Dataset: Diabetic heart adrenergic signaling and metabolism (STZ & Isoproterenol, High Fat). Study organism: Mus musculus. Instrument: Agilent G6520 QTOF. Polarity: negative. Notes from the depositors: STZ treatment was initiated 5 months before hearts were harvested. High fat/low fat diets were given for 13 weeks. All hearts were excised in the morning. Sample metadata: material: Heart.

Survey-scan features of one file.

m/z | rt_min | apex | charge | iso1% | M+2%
474.265 | 18.09 | 7.2e2 | - | - | -
250.982 | 18.10 | 1.3e3 | - | - | -
444.243 | 18.10 | 1.3e3 | - | - | -
311.906 | 18.10 | 1.2e3 | - | - | -
253.020 | 18.10 | 1.1e3 | - | - | -
347.097 | 18.10 | 1.0e3 | - | - | -
208.071 | 18.10 | 7.9e2 | - | - | -
958.222 | 18.10 | 7.9e2 | - | - | -
529.286 | 18.10 | 7.4e2 | - | - | -
261.130 | 18.12 | 6.8e2 | - | - | -
432.265 | 18.14 | 8.8e2 | - | - | -
335.905 | 18.14 | 8.5e2 | - | - | -
617.351 | 18.15 | 1.0e3 | - | - | -
159.845 | 18.15 | 1.0e3 | - | - | -
270.899 | 18.15 | 8.2e2 | - | - | -
532.310 | 18.15 | 7.5e2 | - | - | -
490.286 | 18.17 | 1.1e3 | - | - | -
409.282 | 18.17 | 1.0e3 | - | - | -
637.349 | 18.17 | 7.8e2 | - | - | -
389.272 | 18.17 | 7.2e2 | - | - | -
491.270 | 18.19 | 1.3e3 | - | - | -
293.893 | 18.20 | 1.4e3 | - | - | -
294.891 | 18.20 | 1.4e3 | - | - | -
275.111 | 18.20 | 1.2e3 | - | - | -
473.274 | 18.20 | 1.1e3 | - | - | -
517.285 | 18.22 | 9.4e2 | - | - | -
346.880 | 18.22 | 7.9e2 | - | - | -
138.940 | 18.24 | 8.1e2 | - | - | -
317.106 | 18.24 | 7.1e2 | - | - | -
132.992 | 18.24 | 6.9e2 | - | - | -
255.232 | 18.25 | 7.9e2 | - | - | -
607.371 | 18.25 | 7.2e2 | - | - | -
146.030 | 18.25 | 7.0e2 | - | - | -
490.295 | 18.27 | 1.1e3 | - | - | -
448.270 | 18.27 | 8.3e2 | - | - | -
291.106 | 18.27 | 7.4e2 | - | - | -
271.103 | 18.27 | 7.3e2 | - | - | -
464.274 | 18.29 | 1.1e3 | - | - | -
333.179 | 18.29 | 8.4e2 | - | - | -
318.263 | 18.29 | 7.2e2 | - | - | -
